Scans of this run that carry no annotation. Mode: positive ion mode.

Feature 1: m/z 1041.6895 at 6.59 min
496.3403: I = 100
546.3562: I = 96
184.0733: I = 44
547.3596: I = 27
497.3439: I = 23
104.1066: I = 21
1041.6898: I = 20
478.3298: I = 6
528.3455: I = 5
548.3616: I = 5
498.3465: I = 4
185.0766: I = 3
479.3323: I = 1
510.3564: I = 1

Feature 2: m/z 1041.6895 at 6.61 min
496.3404: I = 100
546.3555: I = 87
184.0734: I = 53
547.3606: I = 26
104.1070: I = 25
497.3448: I = 25
1041.6926: I = 12
518.3228: I = 7
478.3293: I = 6
528.3461: I = 5
548.3611: I = 5
498.3471: I = 5
459.2497: I = 3
544.3330: I = 2

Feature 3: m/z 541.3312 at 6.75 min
485.2632: I = 100
104.1065: I = 60
339.2902: I = 25
146.9819: I = 23
184.0737: I = 16
504.3451: I = 15
475.2155: I = 9
486.2664: I = 7
240.0993: I = 7
339.2215: I = 6
216.9783: I = 5
505.3483: I = 5
86.0945: I = 4
504.2762: I = 4

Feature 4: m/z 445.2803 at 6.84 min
195.0657: I = 100
167.0710: I = 46
223.0612: I = 44
151.0755: I = 29
169.0498: I = 28
149.0598: I = 23
141.0537: I = 19
241.0713: I = 14
169.0850: I = 12
121.0639: I = 12
197.0795: I = 11
123.0804: I = 11
196.0698: I = 9
221.0452: I = 9

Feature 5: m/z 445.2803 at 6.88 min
221.0453: I = 100
179.0338: I = 96
195.0668: I = 68
149.0608: I = 42
167.0704: I = 35
223.0602: I = 29
222.0456: I = 29
193.0491: I = 25
169.0491: I = 25
151.0755: I = 20
213.0747: I = 18
151.0415: I = 18
239.0535: I = 15
241.0723: I = 13

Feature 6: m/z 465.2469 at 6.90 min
465.2458: I = 100
409.1840: I = 12
195.0623: I = 11
184.0686: I = 7
167.0680: I = 6
225.0482: I = 6
393.1920: I = 6
223.0603: I = 5
310.3185: I = 5
241.0754: I = 5
151.0355: I = 5
151.0775: I = 4
197.0853: I = 4
251.1261: I = 4

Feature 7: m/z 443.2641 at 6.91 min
221.0440: I = 100
179.0345: I = 85
193.0485: I = 28
195.0650: I = 27
151.0384: I = 19
167.0691: I = 17
149.0608: I = 15
223.0626: I = 13
222.0481: I = 13
151.0753: I = 11
239.0568: I = 8
211.0575: I = 8
180.0389: I = 7
123.0838: I = 7

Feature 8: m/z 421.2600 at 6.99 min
181.1011: I = 100
211.0728: I = 60
227.1065: I = 56
199.1138: I = 48
255.1023: I = 39
209.0981: I = 39
245.1197: I = 21
183.1181: I = 20
212.0776: I = 15
145.0672: I = 14
419.2767: I = 13
167.0861: I = 13
200.1102: I = 12
159.0788: I = 11

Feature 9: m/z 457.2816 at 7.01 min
207.0636: I = 100
181.0517: I = 98
235.0620: I = 83
161.0590: I = 68
163.0766: I = 61
209.0781: I = 37
135.0780: I = 33
181.0879: I = 32
133.0648: I = 31
253.0733: I = 29
189.0542: I = 28
162.0638: I = 19
153.0568: I = 18
179.0675: I = 15

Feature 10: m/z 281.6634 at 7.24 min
184.0734: I = 100
216.9781: I = 65
190.9627: I = 58
104.1069: I = 40
228.9778: I = 27
136.9310: I = 23
172.9508: I = 22
112.9918: I = 20
198.9703: I = 18
125.0008: I = 16
131.0020: I = 15
149.0155: I = 15
167.0260: I = 13
154.9381: I = 11

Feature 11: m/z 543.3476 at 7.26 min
487.2806: I = 100
104.1075: I = 50
341.3068: I = 28
146.9830: I = 15
506.3603: I = 14
184.0753: I = 11
488.2844: I = 8
299.0636: I = 5
477.2286: I = 5
86.0967: I = 5
216.9790: I = 4
240.1024: I = 4
342.3076: I = 4
507.3643: I = 3

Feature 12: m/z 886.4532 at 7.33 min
299.0620: I = 100
300.0656: I = 20
133.0874: I = 15
281.0509: I = 11
301.0635: I = 11
184.0770: I = 6
177.1121: I = 6
147.0488: I = 5
282.0512: I = 4
191.0735: I = 4
627.5328: I = 4
283.0264: I = 4
886.4470: I = 3
325.0842: I = 3

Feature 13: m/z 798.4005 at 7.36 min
299.0619: I = 100
184.0729: I = 62
300.0612: I = 32
301.0579: I = 22
133.0856: I = 15
147.0451: I = 10
129.0873: I = 8
325.0827: I = 7
187.1350: I = 6
281.0588: I = 6
302.0627: I = 6
253.1678: I = 5
147.1014: I = 5
177.1128: I = 5

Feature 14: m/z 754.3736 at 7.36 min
299.0630: I = 100
300.0624: I = 39
184.0732: I = 29
281.0519: I = 17
301.0559: I = 13
147.0464: I = 10
282.0502: I = 10
133.0869: I = 10
191.0764: I = 7
177.1146: I = 6
195.0514: I = 5
147.1017: I = 5
221.1381: I = 5
283.0358: I = 5

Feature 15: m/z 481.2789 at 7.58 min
481.2796: I = 100
225.0426: I = 16
223.0645: I = 13
299.0601: I = 13
355.0702: I = 10
479.2708: I = 10
425.2209: I = 8
300.0657: I = 7
226.0429: I = 4
227.0393: I = 4
228.0518: I = 4
339.2574: I = 4
184.0719: I = 3
281.0531: I = 3

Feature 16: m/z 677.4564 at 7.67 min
184.0766: I = 100
177.1113: I = 20
133.0883: I = 19
143.1057: I = 16
185.0799: I = 15
101.0609: I = 13
129.0901: I = 13
417.2435: I = 11
227.1270: I = 10
89.0620: I = 10
205.1450: I = 10
187.1308: I = 8
93.0699: I = 8
115.0813: I = 7

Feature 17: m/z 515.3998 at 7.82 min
331.2163: I = 100
223.0496: I = 69
387.2444: I = 64
313.2016: I = 50
167.0229: I = 34
131.0013: I = 22
350.2553: I = 16
313.2758: I = 14
350.7557: I = 13
231.1416: I = 13
332.2188: I = 13
513.3596: I = 12
314.2056: I = 10
149.0068: I = 10

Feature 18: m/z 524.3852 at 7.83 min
184.0740: I = 100
405.2134: I = 49
313.2726: I = 27
104.1068: I = 17
407.2099: I = 15
241.0201: I = 15
387.2027: I = 14
406.2104: I = 12
239.2333: I = 11
191.0209: I = 10
411.2025: I = 10
208.9972: I = 9
367.1972: I = 9
402.2169: I = 9

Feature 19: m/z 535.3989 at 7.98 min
339.2533: I = 100
340.2611: I = 17
535.4004: I = 16
219.1386: I = 13
184.0746: I = 8
307.1102: I = 7
355.0724: I = 7
285.0121: I = 6
282.2802: I = 6
294.2403: I = 5
363.1794: I = 4
423.2000: I = 4
339.1892: I = 4
189.0084: I = 4

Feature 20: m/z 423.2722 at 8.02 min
423.2715: I = 100
184.0721: I = 23
149.0993: I = 9
104.1076: I = 8
181.1255: I = 7
107.0907: I = 6
421.2883: I = 6
359.2920: I = 5

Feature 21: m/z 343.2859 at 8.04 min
184.0739: I = 100
264.2680: I = 55
125.0005: I = 16
185.0778: I = 9
265.2664: I = 8
86.0995: I = 5
104.1067: I = 5
98.9867: I = 4
162.0176: I = 4
82.0684: I = 3

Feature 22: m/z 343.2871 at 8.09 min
184.0742: I = 100
264.2698: I = 63
125.0023: I = 22
265.2763: I = 13
185.0730: I = 10
86.0944: I = 7
98.9854: I = 4
81.0643: I = 4
256.2701: I = 3
104.1110: I = 3
108.0749: I = 3
84.0835: I = 2
185.0516: I = 2
186.0850: I = 2

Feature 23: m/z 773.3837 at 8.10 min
184.0738: I = 100
773.3846: I = 72
283.9978: I = 24
133.0883: I = 13
191.1288: I = 9
185.0735: I = 9
129.0924: I = 9
101.0555: I = 7
201.1504: I = 6
266.9908: I = 6
187.1389: I = 6
147.0484: I = 5
204.0891: I = 5
143.1075: I = 5

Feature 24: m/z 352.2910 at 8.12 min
184.0738: I = 100
264.2694: I = 57
124.9999: I = 16
265.2735: I = 11
185.0772: I = 7
86.0963: I = 4
98.9845: I = 3
256.2649: I = 3
82.0657: I = 2
186.0768: I = 2
266.2763: I = 1
184.0178: I = 1
121.1032: I = 1

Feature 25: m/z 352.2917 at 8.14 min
184.0734: I = 100
264.2688: I = 61
124.9996: I = 20
265.2721: I = 11
185.0764: I = 6
256.2661: I = 3
86.0953: I = 2
96.0815: I = 2
98.9839: I = 2
266.2755: I = 2
126.0051: I = 1
82.0652: I = 1
107.0845: I = 1
166.0647: I = 1

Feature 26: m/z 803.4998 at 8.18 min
184.0739: I = 100
283.9990: I = 62
285.0004: I = 14
266.9961: I = 9
502.5002: I = 9
520.5100: I = 8
265.9854: I = 5
185.0768: I = 5
268.0000: I = 5
521.5141: I = 4
722.3910: I = 3
503.5038: I = 3
133.0881: I = 3
310.0118: I = 3

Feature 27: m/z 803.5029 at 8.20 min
283.9982: I = 100
184.0732: I = 95
266.9955: I = 24
285.0004: I = 19
502.4964: I = 16
520.5059: I = 10
267.9991: I = 10
282.0028: I = 7
265.9875: I = 7
619.4640: I = 7
310.0138: I = 6
722.3798: I = 6
146.9818: I = 6
503.4996: I = 6

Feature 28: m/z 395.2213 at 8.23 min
189.0057: I = 100
174.9917: I = 92
173.0092: I = 42
176.9841: I = 32
199.0273: I = 31
177.0049: I = 31
148.9614: I = 29
203.0207: I = 28
181.0517: I = 27
185.0117: I = 26
116.9836: I = 24
191.0010: I = 21
191.0178: I = 20
131.0014: I = 19

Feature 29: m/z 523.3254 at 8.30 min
523.3249: I = 100
184.0737: I = 31
521.3088: I = 14
467.2658: I = 6
264.2681: I = 3
185.0793: I = 2
104.1037: I = 2
109.1031: I = 2
184.0360: I = 1
465.2596: I = 1
107.0895: I = 1
465.2294: I = 1
258.0025: I = 1
236.0577: I = 1

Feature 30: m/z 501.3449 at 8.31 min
167.0702: I = 100
195.0657: I = 77
149.0603: I = 45
223.0615: I = 40
251.1280: I = 36
241.0714: I = 27
169.0493: I = 22
213.0755: I = 21
239.0556: I = 17
499.3040: I = 17
151.0758: I = 16
121.0634: I = 16
177.0536: I = 16
264.2693: I = 14

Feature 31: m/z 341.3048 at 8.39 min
184.0727: I = 100
264.2705: I = 44
124.9980: I = 21
262.2553: I = 16
265.2672: I = 9
82.0647: I = 6
185.0758: I = 5
184.0347: I = 4
97.0035: I = 4
98.9816: I = 4
151.0067: I = 3
256.2687: I = 3
154.9904: I = 3
103.0729: I = 3

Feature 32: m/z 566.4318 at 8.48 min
339.2495: I = 100
340.2553: I = 35
433.2466: I = 32
341.3060: I = 25
563.4254: I = 15
435.2414: I = 15
415.2300: I = 12
208.9954: I = 11
241.0189: I = 9
267.2679: I = 9
564.4315: I = 9
434.2527: I = 9
247.1643: I = 8
243.0192: I = 7

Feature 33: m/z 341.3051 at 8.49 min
184.0735: I = 100
264.2701: I = 42
262.2536: I = 23
124.9988: I = 15
98.9853: I = 7
103.0735: I = 6
236.2340: I = 5
265.2899: I = 4
104.1061: I = 4
185.0701: I = 4
124.9676: I = 4

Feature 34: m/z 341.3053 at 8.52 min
184.0725: I = 100
264.2701: I = 34
262.2534: I = 19
124.9989: I = 14
185.0723: I = 7
265.2688: I = 6
81.0707: I = 4
135.1205: I = 4
81.0562: I = 4
87.1048: I = 4
93.0692: I = 4
86.0980: I = 3

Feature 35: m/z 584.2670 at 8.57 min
299.1393: I = 100
300.1429: I = 22
286.1302: I = 19
227.1179: I = 7
569.2410: I = 4
271.1460: I = 4
287.1349: I = 4
269.1083: I = 3
224.1076: I = 2
301.1548: I = 2
285.1237: I = 2
213.1023: I = 2
584.2598: I = 1
288.1458: I = 1

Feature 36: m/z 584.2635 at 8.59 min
299.1393: I = 100
300.1435: I = 21
286.1314: I = 20
227.1185: I = 10
269.1056: I = 5
271.1433: I = 4
287.1321: I = 4
285.1252: I = 3
569.2381: I = 2
224.1068: I = 2
213.1004: I = 2
284.1152: I = 2
584.2661: I = 1
570.2428: I = 1

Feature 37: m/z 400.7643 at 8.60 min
184.0742: I = 100
125.0001: I = 13
185.0777: I = 10
258.0106: I = 7
274.0002: I = 7
264.2691: I = 7
115.9660: I = 6
168.0349: I = 6
118.9704: I = 6
236.0611: I = 5
260.0011: I = 5
171.0288: I = 5
265.2731: I = 5
145.1017: I = 5

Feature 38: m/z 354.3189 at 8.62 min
184.0733: I = 100
264.2674: I = 46
124.9997: I = 15
265.2710: I = 15
236.2358: I = 5
98.9829: I = 5
185.0790: I = 5
263.2577: I = 3
262.2542: I = 3
86.0967: I = 3
256.2621: I = 3
83.0717: I = 1
109.0990: I = 1
186.0758: I = 1

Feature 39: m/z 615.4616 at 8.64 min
615.4606: I = 100
337.2321: I = 30
184.0744: I = 25
335.2238: I = 18
613.4382: I = 12
184.0500: I = 8
489.3008: I = 7
133.0830: I = 7
338.2331: I = 6
207.0686: I = 6
264.2683: I = 6
281.2502: I = 6
359.0341: I = 6
121.1010: I = 6

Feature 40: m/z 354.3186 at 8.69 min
184.0725: I = 100
264.2682: I = 51
125.0003: I = 22
265.2727: I = 8
185.0816: I = 7
98.9821: I = 6
236.2324: I = 5
186.0791: I = 4
262.2493: I = 3
93.0688: I = 3
85.0482: I = 2
237.2402: I = 2
263.2556: I = 2
86.0984: I = 2

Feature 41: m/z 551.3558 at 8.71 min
551.3533: I = 100
165.0917: I = 11
549.3459: I = 7
493.2747: I = 5
265.2703: I = 5
549.3101: I = 4
264.2653: I = 4
184.0721: I = 4
185.1303: I = 4
376.4048: I = 3
187.1444: I = 3
355.0752: I = 3

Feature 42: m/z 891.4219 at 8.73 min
891.4272: I = 100
147.0473: I = 11
184.0761: I = 7
235.1000: I = 5
189.0925: I = 3
191.0735: I = 3
300.0583: I = 3
225.0429: I = 3
301.0650: I = 2
145.0674: I = 2
133.0840: I = 2
159.1014: I = 2
149.0395: I = 2
147.1000: I = 2

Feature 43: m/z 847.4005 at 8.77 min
847.4001: I = 100
184.0731: I = 79
147.0462: I = 15
185.0779: I = 14
305.9868: I = 11
191.0714: I = 11
189.0951: I = 7
845.4567: I = 7
192.0832: I = 6
167.0517: I = 6
300.0653: I = 6
191.1316: I = 5
187.1366: I = 5
103.0750: I = 5

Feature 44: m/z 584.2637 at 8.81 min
299.1393: I = 100
286.1317: I = 38
300.1432: I = 20
227.1181: I = 6
287.1343: I = 6
584.2645: I = 5
271.1078: I = 4
269.1053: I = 4
297.1244: I = 3
301.1481: I = 3
211.0874: I = 2
285.1222: I = 2
511.2364: I = 2
271.1451: I = 2

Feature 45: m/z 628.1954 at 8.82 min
355.0697: I = 100
299.0620: I = 66
223.0635: I = 58
285.0101: I = 48
356.0728: I = 38
225.0437: I = 37
359.0285: I = 32
357.0665: I = 26
373.0899: I = 21
300.0605: I = 16
303.0222: I = 14
224.0673: I = 13
360.0246: I = 13
371.1004: I = 13

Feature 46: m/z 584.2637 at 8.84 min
299.1391: I = 100
286.1313: I = 40
300.1436: I = 19
287.1353: I = 6
271.1080: I = 6
227.1186: I = 5
584.2633: I = 4
211.0867: I = 4
301.1480: I = 3
297.1247: I = 2
269.1052: I = 2
511.2367: I = 2
285.1244: I = 2
271.1429: I = 2

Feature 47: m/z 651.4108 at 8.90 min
651.4113: I = 100
184.0743: I = 33
595.3462: I = 9
185.0746: I = 9
649.3938: I = 8
371.1729: I = 6
186.0772: I = 2
521.2807: I = 2
597.3696: I = 2
124.9973: I = 2
299.0603: I = 2
353.1679: I = 2
633.3875: I = 2
596.3489: I = 2

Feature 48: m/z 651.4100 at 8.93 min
651.4083: I = 100
184.0695: I = 62
649.3921: I = 33
185.0768: I = 22
595.3482: I = 13
593.3276: I = 12
371.1696: I = 11
124.9981: I = 11
355.0871: I = 10
279.2338: I = 8
167.0476: I = 8
103.0714: I = 8
391.1908: I = 7
649.3361: I = 7

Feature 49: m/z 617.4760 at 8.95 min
617.4790: I = 100
337.2368: I = 53
339.2532: I = 27
615.4635: I = 14
540.0027: I = 12
338.2381: I = 7
264.2704: I = 6
340.2453: I = 6
282.2770: I = 4
413.9807: I = 4
336.2232: I = 4
558.0130: I = 4
455.9922: I = 4
204.9751: I = 4

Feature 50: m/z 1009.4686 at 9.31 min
1009.4684: I = 100
147.0467: I = 14
177.1105: I = 6
184.0751: I = 4
235.1147: I = 4
195.0555: I = 4
305.9732: I = 4
236.0957: I = 4
145.0571: I = 3

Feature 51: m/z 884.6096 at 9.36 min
884.6058: I = 100
184.0722: I = 9
283.0210: I = 5
147.0492: I = 5
133.0834: I = 4
185.0763: I = 3
191.0719: I = 2
251.0609: I = 2
367.9269: I = 2
305.9958: I = 2
623.5093: I = 2
881.5188: I = 2
627.5322: I = 2
881.7050: I = 2

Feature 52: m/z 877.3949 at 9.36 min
184.0724: I = 100
877.3835: I = 43
147.0460: I = 12
185.0779: I = 8
191.0683: I = 5
189.0923: I = 4
177.1084: I = 4
113.0608: I = 3
124.9995: I = 3
356.0558: I = 2
148.0417: I = 2
167.0522: I = 2
104.1057: I = 2
266.1718: I = 2

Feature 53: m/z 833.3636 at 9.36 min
833.3671: I = 100
184.0723: I = 42
147.0471: I = 8
283.9970: I = 7
268.0003: I = 5
133.0865: I = 4
177.1157: I = 4
185.0751: I = 4
285.0084: I = 4
299.0632: I = 3
266.9951: I = 3
284.9875: I = 3
117.0914: I = 3
147.0999: I = 3

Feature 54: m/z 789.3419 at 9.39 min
184.0732: I = 100
789.3379: I = 21
283.9969: I = 6
651.5322: I = 6
185.0761: I = 6
650.5220: I = 3
649.5176: I = 3
652.5270: I = 2
148.0518: I = 2
147.0477: I = 2
787.6653: I = 1
285.0146: I = 1
86.0979: I = 1
265.2698: I = 1

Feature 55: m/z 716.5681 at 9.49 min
264.2691: I = 100
184.0729: I = 61
252.2693: I = 23
265.2715: I = 22
518.4972: I = 18
282.2806: I = 13
519.4913: I = 8
536.5009: I = 8
506.4969: I = 7
283.2818: I = 5
266.2780: I = 5
537.5067: I = 4
520.5115: I = 4
254.2456: I = 4

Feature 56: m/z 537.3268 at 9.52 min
309.1046: I = 100
365.1675: I = 83
253.0430: I = 73
282.2784: I = 43
254.0439: I = 18
366.1717: I = 18
310.1127: I = 17
499.2816: I = 14
283.2824: I = 13
421.2294: I = 12
253.0131: I = 9
299.3025: I = 8
271.0483: I = 7
281.2903: I = 6

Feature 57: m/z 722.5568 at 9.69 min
722.5584: I = 100
184.0733: I = 61
542.4835: I = 8
185.0786: I = 6
146.9795: I = 5
359.0349: I = 4
284.2944: I = 4
195.0532: I = 4
720.3719: I = 3
274.0878: I = 3
578.5253: I = 3
197.0516: I = 3

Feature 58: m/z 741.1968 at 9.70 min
299.0627: I = 100
359.0288: I = 53
167.0560: I = 53
239.0944: I = 34
300.0603: I = 22
225.0437: I = 22
344.9758: I = 21
599.5080: I = 19
415.0410: I = 17
149.0446: I = 13
355.0662: I = 13
360.0309: I = 11
429.0882: I = 11
281.0510: I = 11

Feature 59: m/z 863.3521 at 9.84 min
863.3571: I = 100
147.0450: I = 11
191.0737: I = 6
264.2673: I = 6
133.0836: I = 5
251.0599: I = 5
184.0718: I = 4
360.0380: I = 4
89.0554: I = 4
239.0895: I = 3
225.0400: I = 3
145.0657: I = 3
81.0590: I = 3
189.0936: I = 2

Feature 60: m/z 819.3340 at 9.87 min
819.3300: I = 100
184.0738: I = 67
147.0453: I = 18
185.0772: I = 11
189.0970: I = 8
195.0467: I = 6
355.0695: I = 5
271.1582: I = 4
191.0741: I = 4
343.1978: I = 4
359.0362: I = 4
205.1507: I = 4
140.1031: I = 4

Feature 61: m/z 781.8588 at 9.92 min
184.0715: I = 100
147.0474: I = 11
145.0548: I = 9
264.2718: I = 9
185.0732: I = 8
177.1060: I = 6
189.0690: I = 6
133.0840: I = 6
779.2881: I = 5
186.0767: I = 5
355.0699: I = 5
131.9786: I = 5
419.2281: I = 4
147.0262: I = 4

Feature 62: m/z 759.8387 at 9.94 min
184.0721: I = 100
185.0773: I = 10
147.0462: I = 9
355.0671: I = 8
191.0738: I = 7
235.0924: I = 5
167.0617: I = 4
186.0757: I = 4
166.0701: I = 4
402.7471: I = 4

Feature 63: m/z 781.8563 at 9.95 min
184.0738: I = 100
147.0493: I = 13
191.0670: I = 12
146.9844: I = 8
264.2645: I = 5
125.0034: I = 5
420.9973: I = 5
272.2771: I = 5
145.0677: I = 5
71.0686: I = 4

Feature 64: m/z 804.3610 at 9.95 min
184.0737: I = 100
804.3694: I = 12
189.0945: I = 12
147.0498: I = 12
185.0770: I = 9
145.0691: I = 9
191.0751: I = 8
148.0468: I = 8
357.0568: I = 7
133.0858: I = 7
199.0946: I = 7
78.9986: I = 7
441.1385: I = 6
89.0535: I = 5

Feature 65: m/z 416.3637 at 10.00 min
151.0755: I = 100
150.0680: I = 26
191.1063: I = 21
416.3600: I = 12
152.0821: I = 10
177.0931: I = 9
123.0823: I = 4
205.1177: I = 3
165.0866: I = 3
151.0474: I = 3
164.0841: I = 3
369.2632: I = 3
192.1140: I = 2
111.0414: I = 2

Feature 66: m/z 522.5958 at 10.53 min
522.6010: I = 100
264.2694: I = 9
270.3170: I = 6
298.3491: I = 5

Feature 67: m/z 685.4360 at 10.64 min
685.4341: I = 100
685.2214: I = 1

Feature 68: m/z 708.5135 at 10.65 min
495.2670: I = 100
551.3281: I = 98
607.3892: I = 72
552.3298: I = 34
663.4483: I = 33
608.3920: I = 33
496.2715: I = 25
439.1962: I = 20
664.4573: I = 16
609.3890: I = 7
553.3452: I = 7
440.2048: I = 6
497.2763: I = 5
383.1370: I = 5

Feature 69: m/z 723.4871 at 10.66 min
685.4349: I = 100
495.2659: I = 58
551.3289: I = 56
607.3893: I = 37
663.4543: I = 24
686.4349: I = 23
496.2687: I = 21
552.3337: I = 19
608.3974: I = 19
439.2024: I = 11
664.4619: I = 11
609.4012: I = 7
553.3361: I = 5
440.2069: I = 4

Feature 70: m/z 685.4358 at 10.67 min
685.4348: I = 100
685.2417: I = 1

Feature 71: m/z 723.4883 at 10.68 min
685.4352: I = 100
495.2664: I = 66
607.3926: I = 50
551.3300: I = 48
663.4503: I = 26
686.4397: I = 25
552.3307: I = 23
608.3972: I = 21
496.2697: I = 17
664.4579: I = 13
439.2013: I = 12
553.3362: I = 5
440.2094: I = 4
497.2733: I = 4

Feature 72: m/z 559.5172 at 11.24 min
559.5186: I = 100
163.0711: I = 3

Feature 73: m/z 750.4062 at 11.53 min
709.3806: I = 100
711.3802: I = 45
710.3753: I = 38
712.3806: I = 15
568.5051: I = 5
328.0760: I = 4

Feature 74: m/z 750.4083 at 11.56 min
709.3815: I = 100
710.3820: I = 49
711.3820: I = 46
712.3762: I = 11
750.4009: I = 5
693.3521: I = 4
711.2867: I = 4
711.2398: I = 3
695.3380: I = 3
135.0027: I = 3

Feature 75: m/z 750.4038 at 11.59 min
709.3801: I = 100
711.3829: I = 58
710.3809: I = 35
712.3753: I = 16
132.9920: I = 6
709.3058: I = 5

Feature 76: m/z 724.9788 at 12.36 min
701.9653: I = 100
703.9626: I = 50
683.9555: I = 22
681.9666: I = 19
711.9623: I = 15
582.0154: I = 15
702.9681: I = 12
685.9504: I = 10
713.9487: I = 8
704.9621: I = 6
602.0257: I = 6
663.9549: I = 5
684.9560: I = 4
637.9476: I = 3

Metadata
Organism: Homo sapiens
Mass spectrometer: maXis
Sample: material: plasma
Data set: S aureus infection biomarkers
Accession: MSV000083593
